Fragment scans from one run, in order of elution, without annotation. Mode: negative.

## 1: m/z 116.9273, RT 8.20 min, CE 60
strong (>30%): 99.924
medium (5-30%): 100.925 116.927

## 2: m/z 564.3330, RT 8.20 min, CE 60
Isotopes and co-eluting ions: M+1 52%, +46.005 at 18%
strong (>30%): 116.049
medium (5-30%): 71.052 144.044 154.005 177.056 191.929 386.426

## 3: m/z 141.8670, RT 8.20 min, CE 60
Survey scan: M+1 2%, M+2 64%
strong (>30%): 58.266 59.811 67.924 95.222 101.759 107.848 118.555 131.346

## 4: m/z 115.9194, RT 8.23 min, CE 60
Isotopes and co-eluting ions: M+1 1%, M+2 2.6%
strong (>30%): 99.924
medium (5-30%): 115.919
weak (<5%): 100.924

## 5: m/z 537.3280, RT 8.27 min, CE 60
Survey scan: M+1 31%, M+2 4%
strong (>30%): 64.080 68.478 72.773 92.341 99.439 115.482 137.356 161.600 191.790 203.960 345.499

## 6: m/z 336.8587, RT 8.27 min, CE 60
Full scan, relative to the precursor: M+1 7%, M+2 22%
strong (>30%): 92.342
medium (5-30%): 100.818

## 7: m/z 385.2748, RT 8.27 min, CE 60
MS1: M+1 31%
strong (>30%): 53.013 134.095 135.044 178.151 210.834 375.899

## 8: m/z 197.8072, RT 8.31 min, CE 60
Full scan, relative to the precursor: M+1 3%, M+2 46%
strong (>30%): 160.842 162.838
medium (5-30%): 61.987
weak (<5%): 103.919

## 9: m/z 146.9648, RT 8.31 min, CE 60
strong (>30%): 61.987
medium (5-30%): 58.958 87.924

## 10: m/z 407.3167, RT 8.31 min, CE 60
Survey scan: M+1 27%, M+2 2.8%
strong (>30%): 65.069 104.864 322.135 381.973

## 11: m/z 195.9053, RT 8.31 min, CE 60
strong (>30%): 160.841
medium (5-30%): 61.987 103.919

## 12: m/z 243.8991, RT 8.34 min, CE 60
strong (>30%): 61.987

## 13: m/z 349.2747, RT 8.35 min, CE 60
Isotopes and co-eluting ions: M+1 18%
strong (>30%): 56.370 59.661 62.466 69.597 69.650 111.401 152.112 167.412 291.431

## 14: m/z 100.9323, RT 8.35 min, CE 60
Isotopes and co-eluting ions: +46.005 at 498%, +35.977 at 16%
strong (>30%): 100.932
medium (5-30%): 90.119

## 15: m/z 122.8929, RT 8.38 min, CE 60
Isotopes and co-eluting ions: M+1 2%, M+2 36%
strong (>30%): 57.603 66.320 70.092 74.802 86.708 92.344 96.214

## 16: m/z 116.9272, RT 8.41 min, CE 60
strong (>30%): 99.924
medium (5-30%): 100.924 116.927

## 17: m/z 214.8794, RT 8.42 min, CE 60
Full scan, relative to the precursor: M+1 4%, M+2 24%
strong (>30%): 61.987 122.893 144.008
medium (5-30%): 99.924 125.872
weak (<5%): 101.095 185.949

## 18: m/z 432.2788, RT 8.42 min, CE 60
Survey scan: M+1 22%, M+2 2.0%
strong (>30%): 92.342
medium (5-30%): 53.881 88.760 91.184 108.521 117.466 159.177 167.603 183.535 411.066

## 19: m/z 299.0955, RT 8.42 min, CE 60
strong (>30%): 99.924 116.927
medium (5-30%): 93.912 115.919 117.928 134.893 136.890
weak (<5%): 69.974 84.052 159.023

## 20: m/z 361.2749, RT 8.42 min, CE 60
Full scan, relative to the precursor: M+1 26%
strong (>30%): 74.031 77.965 81.033 122.035

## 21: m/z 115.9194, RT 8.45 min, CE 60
strong (>30%): 99.924
medium (5-30%): 115.919
weak (<5%): 100.924

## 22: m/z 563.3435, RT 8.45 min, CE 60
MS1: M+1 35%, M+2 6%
strong (>30%): 94.130 310.168 343.157 373.694 479.973

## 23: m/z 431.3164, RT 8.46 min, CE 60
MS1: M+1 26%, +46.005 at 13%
strong (>30%): 97.023 99.924 140.054 160.851

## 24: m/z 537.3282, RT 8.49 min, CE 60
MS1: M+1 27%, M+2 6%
strong (>30%): 80.973 99.924 171.994 396.456

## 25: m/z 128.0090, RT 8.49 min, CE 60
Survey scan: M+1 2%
strong (>30%): 53.386 53.609 56.219 56.689 100.592 101.314

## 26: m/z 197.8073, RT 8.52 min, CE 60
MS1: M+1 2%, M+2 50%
strong (>30%): 160.841 162.838
medium (5-30%): 61.987

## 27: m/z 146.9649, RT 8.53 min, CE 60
strong (>30%): 61.987
medium (5-30%): 87.924

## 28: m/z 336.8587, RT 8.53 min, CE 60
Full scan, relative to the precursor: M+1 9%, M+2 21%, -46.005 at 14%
strong (>30%): 50.192 61.740 70.447 76.427 90.125 92.344 94.931 100.850 201.564

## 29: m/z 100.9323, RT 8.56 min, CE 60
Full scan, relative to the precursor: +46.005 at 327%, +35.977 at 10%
strong (>30%): 100.932
medium (5-30%): 50.018 53.903

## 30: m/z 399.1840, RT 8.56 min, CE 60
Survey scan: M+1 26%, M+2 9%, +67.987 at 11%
strong (>30%): 99.925 116.927
medium (5-30%): 50.942 91.067 93.936 110.084 115.919 280.075 335.261

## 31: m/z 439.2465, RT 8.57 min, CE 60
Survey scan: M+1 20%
strong (>30%): 78.958
medium (5-30%): 332.854 387.283
weak (<5%): 60.939 71.996 178.841

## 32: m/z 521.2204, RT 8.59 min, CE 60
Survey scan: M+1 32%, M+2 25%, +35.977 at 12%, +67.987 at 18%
strong (>30%): 59.034 71.973 184.805 239.030 245.086 339.283 492.999

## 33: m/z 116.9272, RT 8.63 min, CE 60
strong (>30%): 99.924
medium (5-30%): 100.925 116.927

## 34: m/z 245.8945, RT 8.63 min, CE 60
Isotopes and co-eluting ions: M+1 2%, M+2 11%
strong (>30%): 61.987

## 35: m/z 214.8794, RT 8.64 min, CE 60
strong (>30%): 61.987 122.893 144.008
medium (5-30%): 99.924 126.066 170.075

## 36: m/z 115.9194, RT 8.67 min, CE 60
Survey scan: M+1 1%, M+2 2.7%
strong (>30%): 99.924
medium (5-30%): 115.919
weak (<5%): 100.925

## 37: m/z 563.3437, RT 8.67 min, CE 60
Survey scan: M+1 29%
strong (>30%): 100.884 134.844 195.997 521.048

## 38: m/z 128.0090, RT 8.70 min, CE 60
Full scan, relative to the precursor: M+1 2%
strong (>30%): 55.235 67.103 73.506 111.927

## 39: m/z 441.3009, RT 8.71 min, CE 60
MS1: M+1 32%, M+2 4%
strong (>30%): 52.689 55.096 56.843 65.847 90.609 92.339 92.345 100.305 148.066 441.305

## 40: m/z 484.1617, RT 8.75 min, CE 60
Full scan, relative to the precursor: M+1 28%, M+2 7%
strong (>30%): 99.924 116.927
medium (5-30%): 61.987 100.932 115.919
weak (<5%): 100.925

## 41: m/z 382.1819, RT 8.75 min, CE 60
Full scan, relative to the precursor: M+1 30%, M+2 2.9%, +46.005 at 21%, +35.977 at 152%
strong (>30%): 99.924
medium (5-30%): 94.881 119.081 304.730 380.389

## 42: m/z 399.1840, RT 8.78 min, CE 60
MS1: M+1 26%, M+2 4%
strong (>30%): 99.924 116.927
medium (5-30%): 100.932 115.919 117.927
weak (<5%): 100.925

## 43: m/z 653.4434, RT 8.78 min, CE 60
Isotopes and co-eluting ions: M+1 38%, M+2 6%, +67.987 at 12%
strong (>30%): 85.924 97.951 220.995 554.502 566.022 595.538

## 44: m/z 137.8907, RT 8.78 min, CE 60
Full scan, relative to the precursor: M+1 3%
strong (>30%): 99.924 100.924
medium (5-30%): 93.033 101.923 101.928 137.890
weak (<5%): 94.993

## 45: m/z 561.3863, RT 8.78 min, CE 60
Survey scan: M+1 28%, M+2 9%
strong (>30%): 61.987

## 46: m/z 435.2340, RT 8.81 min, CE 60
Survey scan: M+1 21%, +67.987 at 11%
strong (>30%): 51.622 55.473 109.272 126.887 179.646 246.068 378.428

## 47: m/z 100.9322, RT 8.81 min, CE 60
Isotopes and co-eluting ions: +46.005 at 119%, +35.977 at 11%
strong (>30%): 99.924
medium (5-30%): 100.925 100.932
weak (<5%): 100.959

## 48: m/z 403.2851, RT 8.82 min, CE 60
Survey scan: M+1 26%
strong (>30%): 62.985 258.973 259.000 268.972 376.353

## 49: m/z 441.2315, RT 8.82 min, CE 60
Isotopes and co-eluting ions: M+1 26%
strong (>30%): 79.956 96.959
medium (5-30%): 95.951
weak (<5%): 71.904 78.957 106.004 225.262

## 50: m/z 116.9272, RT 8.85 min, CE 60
strong (>30%): 99.924
medium (5-30%): 100.924 116.927

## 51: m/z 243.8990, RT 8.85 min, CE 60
strong (>30%): 61.987

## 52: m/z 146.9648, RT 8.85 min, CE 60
strong (>30%): 61.987

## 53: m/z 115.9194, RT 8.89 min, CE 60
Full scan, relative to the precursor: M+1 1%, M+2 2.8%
strong (>30%): 99.924
medium (5-30%): 115.919
weak (<5%): 100.924

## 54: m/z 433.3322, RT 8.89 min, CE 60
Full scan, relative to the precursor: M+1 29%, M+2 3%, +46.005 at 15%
strong (>30%): 52.816 57.869 61.987 68.819 79.815 82.255 92.343 106.712

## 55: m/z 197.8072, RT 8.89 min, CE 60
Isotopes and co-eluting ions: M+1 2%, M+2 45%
strong (>30%): 160.841 162.838
medium (5-30%): 61.987
weak (<5%): 55.982 80.882

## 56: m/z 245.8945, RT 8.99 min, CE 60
strong (>30%): 61.987

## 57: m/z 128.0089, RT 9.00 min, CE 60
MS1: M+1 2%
strong (>30%): 54.845 63.771 68.670 68.831

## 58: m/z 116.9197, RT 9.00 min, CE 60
strong (>30%): 99.924
medium (5-30%): 100.924

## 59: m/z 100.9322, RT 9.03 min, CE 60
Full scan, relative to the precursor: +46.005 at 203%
strong (>30%): 99.924
medium (5-30%): 100.924 100.932
weak (<5%): 100.959

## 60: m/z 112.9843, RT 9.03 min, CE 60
strong (>30%): 97.930
medium (5-30%): 68.994
weak (<5%): 66.076 74.103

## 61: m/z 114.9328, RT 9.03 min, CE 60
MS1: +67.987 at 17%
strong (>30%): 99.924
medium (5-30%): 97.930

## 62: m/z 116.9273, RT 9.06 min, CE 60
strong (>30%): 99.924
medium (5-30%): 100.924 116.927

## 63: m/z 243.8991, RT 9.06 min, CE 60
strong (>30%): 61.987
weak (<5%): 92.341

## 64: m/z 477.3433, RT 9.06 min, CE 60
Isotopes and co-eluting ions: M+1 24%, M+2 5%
strong (>30%): 56.929 61.963 115.130 458.131

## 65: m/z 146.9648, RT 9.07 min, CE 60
strong (>30%): 61.987
weak (<5%): 87.924

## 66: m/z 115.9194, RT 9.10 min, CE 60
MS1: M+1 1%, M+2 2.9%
strong (>30%): 99.924
medium (5-30%): 115.919
weak (<5%): 100.924

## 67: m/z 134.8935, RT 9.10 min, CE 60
strong (>30%): 99.924 134.893
medium (5-30%): 100.925

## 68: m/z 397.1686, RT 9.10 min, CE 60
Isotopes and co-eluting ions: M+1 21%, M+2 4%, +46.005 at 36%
strong (>30%): 99.924 116.927
medium (5-30%): 115.919
weak (<5%): 100.925 100.932 380.925

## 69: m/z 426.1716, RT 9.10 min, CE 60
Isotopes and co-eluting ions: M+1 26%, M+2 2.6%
strong (>30%): 99.924
medium (5-30%): 74.984 115.987 201.112 206.154 238.740

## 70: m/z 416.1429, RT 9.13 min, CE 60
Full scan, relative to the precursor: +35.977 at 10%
strong (>30%): 92.344
medium (5-30%): 51.323 58.284 66.310 70.102 70.792 194.533

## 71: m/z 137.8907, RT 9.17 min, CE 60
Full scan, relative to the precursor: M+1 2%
strong (>30%): 99.924 100.925
medium (5-30%): 93.033 101.923 137.891
weak (<5%): 101.929

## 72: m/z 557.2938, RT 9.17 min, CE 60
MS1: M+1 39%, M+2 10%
strong (>30%): 99.924 115.919
medium (5-30%): 100.932

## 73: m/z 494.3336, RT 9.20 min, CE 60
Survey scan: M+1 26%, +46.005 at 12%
strong (>30%): 61.987 78.958
medium (5-30%): 119.046 192.216 335.084 403.000

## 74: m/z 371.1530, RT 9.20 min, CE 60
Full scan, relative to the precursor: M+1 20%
strong (>30%): 99.924 116.927
medium (5-30%): 68.032 71.877 72.890 72.895 88.932 115.919 343.941

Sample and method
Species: Rattus norvegicus
Acquired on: Thermo Q Exactive Orbitrap
Preparation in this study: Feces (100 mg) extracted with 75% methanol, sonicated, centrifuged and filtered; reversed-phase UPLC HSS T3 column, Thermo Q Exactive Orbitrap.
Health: CCl4-induced liver fibrosis
Time: 2 weeks
Treatment: normal saline (CCl4 model control)
Material: feces
Sample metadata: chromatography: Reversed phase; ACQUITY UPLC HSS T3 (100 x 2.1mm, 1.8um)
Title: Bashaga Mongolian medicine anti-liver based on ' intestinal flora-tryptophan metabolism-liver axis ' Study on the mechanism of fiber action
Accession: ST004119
